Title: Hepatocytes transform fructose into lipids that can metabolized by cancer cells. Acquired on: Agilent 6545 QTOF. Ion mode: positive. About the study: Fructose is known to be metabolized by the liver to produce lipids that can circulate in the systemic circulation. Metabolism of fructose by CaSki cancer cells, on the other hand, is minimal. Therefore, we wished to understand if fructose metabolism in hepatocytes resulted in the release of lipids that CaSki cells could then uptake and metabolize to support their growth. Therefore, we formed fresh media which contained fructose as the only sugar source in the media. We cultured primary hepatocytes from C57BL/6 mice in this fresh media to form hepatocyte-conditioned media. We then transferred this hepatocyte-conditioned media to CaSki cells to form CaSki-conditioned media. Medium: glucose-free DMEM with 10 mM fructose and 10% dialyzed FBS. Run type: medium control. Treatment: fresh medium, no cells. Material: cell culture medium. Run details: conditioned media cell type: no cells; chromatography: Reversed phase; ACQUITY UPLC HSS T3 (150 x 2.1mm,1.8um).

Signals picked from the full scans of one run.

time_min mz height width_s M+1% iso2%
6.05 424.4 5.2e2 9 - -
6.06 543.3 3.3e2 6 - -
6.07 672.4 3.2e2 5 - -
6.07 321.2 2.8e2 5 - -
6.08 501.4 3.2e2 13 - -
6.08 257.3 3.0e2 8 - -
6.09 610.8 3.6e2 15 - -
6.13 952.6 2.9e2 4 - -
6.15 588.8 3.4e2 3 - -
6.18 908.6 2.5e2 3 - -
6.19 1166.7 4.3e2 48 - -
6.19 864.5 3.2e2 12 - -
6.20 380.3 3.8e2 4 - -
6.22 660.6 2.4e2 6 - -
6.23 672.4 2.9e2 4 - -
6.24 434.8 3.8e2 3 - -
6.27 804.5 5.0e2 432 - -
6.27 333.3 3.2e2 10 - -
6.27 952.6 4.0e2 11 - -
6.28 462.8 3.4e2 4 - -
6.28 672.4 3.2e2 11 - -
6.28 678.5 2.5e2 2 - -
6.29 214.9 3.3e2 8 - -
6.29 298.3 3.3e2 4 - -
6.30 484.4 3.5e2 3 - -
6.31 658.5 4.2e2 8 - -
6.31 319.3 3.8e2 4 - -
6.31 588.8 2.9e2 6 - -
6.32 521.3 3.0e2 4 - -
6.32 660.5 2.9e2 4 - -
6.34 528.4 4.6e2 26 - -
6.35 1012.7 3.4e2 9 - -
6.35 936.6 3.0e2 5 - -
6.37 610.8 4.0e2 39 - -
6.38 489.2 5.4e2 6 - -
6.40 430.4 3.7e2 4 - -
6.41 462.8 4.1e2 39 - -
6.42 990.7 4.7e2 85 - -
6.42 484.4 4.0e2 11 - -
6.42 565.4 2.7e2 5 - -
6.44 543.3 3.5e2 4 - -
6.46 588.8 3.0e2 9 - -
6.47 1342.7 3.5e2 13 - -
6.47 440.4 3.4e2 5 - -
6.47 776.5 3.1e2 5 - -
6.52 820.5 3.8e2 26 - -
6.53 214.9 3.6e2 13 - -
6.56 486.3 4.5e2 4 - -
6.56 501.4 3.9e2 13 - -
6.56 760.5 4.6e2 182 - -
6.56 902.8 3.1e2 2 - -
6.56 678.5 2.7e2 5 - -
6.57 237.0 5.2e2 6 - -
6.59 588.8 3.0e2 8 - -
6.60 484.4 3.4e2 2 - -
6.60 434.8 3.3e2 12 - -
6.60 590.4 2.9e2 4 - -
6.60 936.6 2.7e2 3 - -
6.61 952.6 3.0e2 13 - -
6.61 672.4 2.8e2 5 - -
6.65 908.6 3.6e2 24 - -
6.65 1298.7 3.0e2 4 - -
6.66 484.4 3.9e2 4 - -
6.68 440.4 3.1e2 9 - -
6.69 704.5 3.6e2 4 - -
6.72 1342.7 3.0e2 4 - -
6.73 390.9 3.4e2 19 - -
6.76 293.3 5.1e2 8 - -
6.76 515.4 3.3e2 3 - -
6.76 264.9 3.6e2 11 - -
6.76 952.6 2.6e2 5 - -
6.77 434.8 3.8e2 12 - -
6.80 321.2 4.5e2 5 - -
6.81 588.8 3.6e2 6 - -
6.82 864.5 3.7e2 35 - -
6.82 572.4 3.4e2 25 - -
6.82 440.4 3.0e2 16 - -
6.82 1012.7 2.9e2 6 - -
6.84 512.3 4.1e2 6 - -
6.86 1342.7 2.9e2 6 - -
6.90 1320.7 3.6e2 10 - -
6.90 588.8 3.5e2 12 - -
6.92 499.3 2.6e2 7 - -
6.94 820.5 3.2e2 3 - -
6.95 281.3 2.5e2 3 - -
6.96 284.3 3.0e2 6 - -
6.97 892.5 3.2e2 16 - -
6.99 660.6 3.2e2 10 - -
7.00 572.4 3.2e2 8 - -
7.01 214.9 3.5e2 3 - -
7.01 564.6 2.9e2 3 - -
7.04 1012.7 3.7e2 5 - -
7.04 257.3 3.6e2 25 - -
7.04 1342.7 2.8e2 5 - -
7.05 498.3 4.3e2 3 - -
7.05 528.4 3.4e2 43 - -
7.05 1298.7 3.1e2 5 - -
7.05 786.8 2.7e2 7 - -
7.05 864.5 2.6e2 6 - -
7.06 936.6 2.4e2 5 - -
7.07 634.5 3.4e2 5 - -
7.07 820.5 2.9e2 5 - -
7.07 616.5 2.7e2 4 - -
7.08 660.8 3.1e2 16 - -
7.09 264.9 3.9e2 4 - -
7.15 390.9 4.8e2 3 - -
7.15 564.6 2.6e2 4 - -
7.16 1100.8 3.5e2 7 - -
7.16 672.4 2.7e2 8 - -
7.19 1166.7 4.3e2 22 - -
7.19 820.5 4.0e2 10 - -
7.19 660.5 2.8e2 3 - -
7.20 1298.7 2.8e2 6 - -
7.20 484.4 4.1e2 9 - -
7.20 434.8 3.4e2 11 - -
7.20 864.5 2.8e2 8 - -
7.21 214.9 4.1e2 5 - -
7.23 572.4 3.3e2 4 - -
7.24 908.6 2.6e2 4 - -
7.25 836.8 2.7e2 15 - -
7.26 892.5 2.9e2 9 - -
7.26 1012.7 2.7e2 4 - -
7.27 440.4 3.8e2 3 - -
7.35 588.8 3.1e2 4 - -
7.35 460.5 2.8e2 3 - -
7.36 462.8 4.4e2 21 - -
7.36 484.4 3.1e2 6 - -
7.39 753.4 4.9e2 6 - -
7.39 214.9 3.8e2 5 - -
7.40 892.5 3.1e2 10 - -
7.42 610.8 3.5e2 7 - -
7.43 697.3 5.0e2 7 - -
7.43 918.6 4.7e2 6 - -
7.43 440.4 3.1e2 3 - -
7.43 820.5 3.0e2 4 - -
7.45 628.5 2.9e2 3 - -
7.48 864.5 2.9e2 15 - -
7.49 848.5 4.2e2 11 - -
7.49 430.4 3.1e2 4 - -
7.54 584.5 3.1e2 4 - -
7.56 420.3 3.8e2 4 - -
7.56 236.9 3.5e2 10 - -
7.57 1012.7 3.7e2 3 - -
7.59 1100.8 2.9e2 6 - -
7.59 632.8 2.5e2 4 - -
7.59 628.5 2.3e2 3 - -
7.61 660.8 2.8e2 7 - -
7.61 952.6 2.3e2 2 - -
7.62 484.4 2.6e2 4 - -
7.65 616.5 3.6e2 4 - -
7.66 672.4 3.0e2 6 - -
7.68 528.4 3.3e2 19 - -
7.68 1320.7 2.8e2 5 - -
7.68 936.6 2.6e2 6 - -
7.70 660.5 2.8e2 9 - -
7.71 848.5 4.6e2 204 - -
7.71 572.4 3.9e2 31 - -
7.72 434.8 3.2e2 11 - -
7.73 257.3 4.2e2 22 - -
7.73 473.4 3.4e2 6 - -
7.73 660.7 3.1e2 6 - -
7.74 892.5 4.0e2 26 - -
7.74 610.8 3.1e2 15 - -
7.78 484.4 3.9e2 10 - -
7.78 540.4 4.5e2 16 - -
7.80 864.5 2.8e2 5 - -
7.81 281.3 2.9e2 4 - -
7.83 770.5 3.5e2 2 - -
7.83 756.4 5.1e2 7 - -
7.85 820.5 3.3e2 10 - -
7.86 281.3 2.6e2 4 - -
7.87 528.9 2.3e2 4 - -
7.88 572.4 3.8e2 3 - -
7.90 214.9 3.8e2 3 - -
7.93 285.2 5.3e2 6 - -
7.94 434.8 3.9e2 14 - -
7.94 864.5 3.5e2 10 - -
7.94 1100.8 2.7e2 14 - -
7.95 760.5 5.4e2 109 - -
7.96 908.6 3.1e2 11 - -
7.96 1320.7 2.7e2 3 - -
7.97 412.9 4.8e2 214 - -
7.97 632.8 2.8e2 4 - -
8.01 616.5 3.7e2 14 - -
8.02 496.4 5.1e2 16 - -
8.04 660.8 3.4e2 4 - -
8.05 610.8 4.0e2 12 - -
8.07 572.4 3.2e2 2 - -
8.07 1320.7 2.9e2 6 - -
8.09 354.3 5.2e2 5 - -
8.09 588.8 2.7e2 6 - -
8.10 1166.7 3.8e2 48 - -
8.12 214.9 4.0e2 4 - -
8.12 456.8 3.1e2 4 - -
8.16 864.5 3.1e2 21 - -
8.17 660.7 4.1e2 7 - -
8.17 1188.7 3.0e2 7 - -
8.17 908.6 3.0e2 3 - -
8.18 452.4 3.9e2 16 - -
8.20 672.4 2.9e2 3 - -
8.22 298.3 5.1e2 14 - -
8.22 248.2 4.8e2 7 - -
8.23 528.4 3.4e2 10 - -
8.23 236.9 3.0e2 6 - -
8.23 456.8 2.9e2 5 - -
8.25 952.6 2.9e2 4 - -
8.27 716.4 4.0e2 62 - -
8.31 257.3 3.8e2 5 - -
8.36 484.4 3.5e2 19 - -
8.38 214.9 3.6e2 5 - -
8.39 440.4 2.9e2 7 - -
8.41 610.8 3.5e2 14 - -
8.45 434.8 4.4e2 32 - -
8.51 660.8 4.1e2 22 - -
8.51 616.5 3.4e2 18 - -
8.53 257.3 4.4e2 11 - -
8.55 667.5 3.5e2 6 - -
8.55 892.5 3.4e2 9 - -
8.55 456.8 3.1e2 4 - -
8.59 484.4 4.1e2 16 - -
8.60 660.8 4.0e2 5 - -
8.64 645.5 4.5e2 7 - -
8.64 716.4 3.6e2 45 - -
8.65 257.3 4.6e2 14 - -
8.65 858.7 2.6e2 4 - -
8.67 623.5 4.5e2 7 - -
8.67 236.9 3.1e2 12 - -
8.70 908.6 3.0e2 5 - -
8.70 660.7 3.9e2 11 - -
8.71 398.4 4.5e2 19 - -
8.74 1166.7 3.5e2 33 - -
8.74 456.8 2.9e2 6 - -
8.75 864.5 2.5e2 5 - -
8.78 1012.7 3.8e2 62 - -
8.78 484.4 2.9e2 4 - -
8.80 601.9 3.2e2 5 - -
8.80 892.5 3.9e2 36 - -
8.83 572.4 3.6e2 20 - -
8.84 601.4 3.6e2 7 - -
8.85 214.9 3.8e2 3 - -
8.86 431.4 3.9e2 7 - -
8.86 1188.7 3.1e2 10 - -
8.91 579.4 4.4e2 7 - -
8.91 616.5 3.5e2 16 - -
8.91 484.4 3.5e2 16 - -
8.93 257.3 3.9e2 12 - -
8.94 250.2 5.3e2 5 - -
8.94 211.2 5.2e2 7 - -
8.94 227.2 3.5e2 3 - -
8.96 610.8 3.6e2 26 - -
8.96 632.8 2.8e2 3 - -
9.00 660.7 4.1e2 17 - -
9.07 574.4 3.0e2 6 - -
9.07 214.9 3.0e2 4 - -
9.08 660.8 4.4e2 15 - -
9.09 535.4 4.2e2 7 - -
9.09 632.8 3.5e2 3 - -
9.14 513.4 4.6e2 7 - -
9.14 1166.7 3.5e2 17 - -
9.15 616.5 2.6e2 4 - -
9.18 610.8 3.2e2 6 - -
9.19 257.3 4.3e2 3 - -
9.19 1122.7 3.8e2 12 - -
9.19 214.9 3.7e2 4 - -
9.22 716.4 4.2e2 11 - -
9.24 484.4 3.4e2 16 - -
9.25 864.5 3.6e2 4 - -
9.25 390.9 2.9e2 4 - -
9.27 632.8 3.3e2 9 - -
9.30 491.4 2.7e2 4 - -
9.34 257.3 3.1e2 2 - -
9.37 704.5 3.1e2 4 - -
9.38 1166.7 3.5e2 30 - -
9.38 456.8 3.5e2 16 - -
9.40 528.4 4.2e2 59 - -
9.40 760.5 3.9e2 48 - -
9.40 820.5 2.4e2 7 - -
9.44 214.9 3.7e2 15 - -
9.45 193.2 3.7e2 8 - -
9.46 250.2 5.0e2 8 - -
9.46 198.2 4.2e2 6 - -
9.46 221.2 4.1e2 5 - -
9.47 175.1 4.5e2 4 - -
9.47 257.3 3.1e2 4 - -
9.48 488.5 4.4e2 5 - -
9.48 616.5 2.9e2 8 - -
9.49 236.9 3.0e2 10 - -
9.50 453.2 5.2e2 5 - -
9.51 572.4 4.3e2 15 - -
9.51 554.3 3.3e2 4 - -
9.51 876.7 3.3e2 5 - -
9.53 440.4 3.1e2 4 - -
9.53 836.8 4.8e2 133 - -
9.54 892.5 3.1e2 5 - -
9.54 936.6 2.6e2 5 - -
9.55 484.4 2.5e2 4 - -
9.57 610.8 2.7e2 3 - -
9.59 703.5 4.1e2 13 - -
9.59 632.8 3.7e2 5 - -
9.60 858.7 2.7e2 14 - -
9.62 434.8 4.6e2 80 - -
9.62 659.5 4.3e2 16 - -
9.62 832.6 4.2e2 4 - -
9.62 572.4 4.0e2 11 - -
9.63 704.5 3.1e2 9 - -
9.63 864.5 2.6e2 7 - -
9.64 265.3 3.1e2 6 - -
9.65 257.3 3.4e2 5 - -
9.72 788.6 3.7e2 4 - -
9.72 448.4 4.7e2 3 - -
9.72 456.8 3.4e2 28 - -
9.73 681.5 4.3e2 3 - -
9.73 1144.7 3.6e2 23 - -
9.75 726.8 3.1e2 5 - -
9.76 540.3 4.7e2 6 - -
9.76 908.6 3.4e2 3 - -
9.76 924.8 3.2e2 7 - -
9.77 660.0 3.3e2 4 - -
9.77 682.8 3.1e2 4 - -
9.78 654.3 5.0e2 6 - -
9.78 892.5 3.5e2 12 - -
9.78 610.8 3.0e2 10 - -
9.79 632.8 3.2e2 11 - -
9.79 484.4 2.6e2 8 - -
9.80 724.4 5.3e2 5 - -
9.80 257.3 3.1e2 3 - -
9.81 738.4 4.9e2 3 - -
9.81 1034.7 2.9e2 6 - -
9.82 563.6 3.7e2 7 - -
9.85 682.8 2.7e2 3 - -
9.87 744.6 3.7e2 4 - -
9.91 748.7 4.7e2 10 - -
9.91 1144.7 2.9e2 3 - -
9.93 616.5 3.7e2 26 - -
9.99 236.9 3.9e2 10 - -
9.99 298.3 3.5e2 3 - -
9.99 726.8 3.2e2 2 - -
10.01 858.7 2.7e2 4 - -
10.01 892.5 2.8e2 6 - -
10.02 748.8 5.1e2 10 - -
10.02 924.8 3.4e2 9 - -
10.02 716.4 3.1e2 7 - -
10.06 632.8 3.5e2 4 - -
10.06 1144.7 3.4e2 9 - -
10.06 660.0 4.2e2 9 - -
10.06 682.0 3.0e2 5 - -
10.08 638.0 3.0e2 3 - -
10.08 634.5 2.8e2 5 - -
10.08 747.5 2.3e2 5 - -
10.09 610.8 2.8e2 4 - -
10.10 748.8 4.9e2 5 - -
10.11 725.5 3.1e2 4 - -
10.12 637.5 4.5e2 25 - -
10.15 682.0 2.8e2 5 - -
10.16 858.7 3.5e2 12 - -
10.17 703.5 4.1e2 20 - -
10.17 924.8 4.0e2 10 - -
10.17 1144.7 2.9e2 9 - -
10.17 820.5 2.8e2 3 - -
10.18 236.9 4.8e2 13 - -
10.18 456.8 4.0e2 15 - -
10.18 458.4 3.5e2 6 - -
10.19 301.2 5.4e2 7 - -
10.19 228.2 4.4e2 7 - -
10.19 549.4 3.3e2 2 - -
10.20 632.8 3.7e2 9 - -
10.20 440.4 3.2e2 5 - -
10.21 305.3 5.0e2 7 - -
10.21 265.3 4.7e2 8 - -
10.21 302.2 4.4e2 7 - -
10.21 704.0 3.2e2 6 - -
10.21 326.3 3.1e2 3 - -
10.21 214.9 4.2e2 16 - -
10.22 279.2 2.9e2 3 - -
10.23 1012.7 3.9e2 76 - -
10.23 610.8 3.6e2 12 - -
10.23 808.8 3.3e2 4 - -
10.24 748.7 5.3e2 8 - -
10.24 257.3 4.1e2 9 - -
10.25 760.5 4.6e2 84 - -
10.25 278.2 3.3e2 6 - -
10.28 704.5 4.5e2 34 - -
10.30 528.4 3.6e2 18 - -
10.30 747.5 4.4e2 8 - -
10.32 473.4 4.5e2 37 - -
10.33 484.4 3.8e2 20 - -
10.35 726.0 4.9e2 9 - -
10.36 682.8 3.6e2 12 - -
10.37 638.0 3.7e2 9 - -
10.40 593.9 3.5e2 10 - -
10.40 571.9 3.4e2 5 - -
10.42 892.5 3.5e2 21 - -
10.45 632.8 2.9e2 6 - -
10.48 704.0 4.6e2 14 - -
10.48 936.6 2.8e2 4 - -
10.49 434.8 5.0e2 74 - -
10.49 456.8 3.9e2 15 - -
10.49 1034.7 3.1e2 8 - -
10.50 748.8 5.2e2 4 - -
10.50 682.6 3.8e2 6 - -
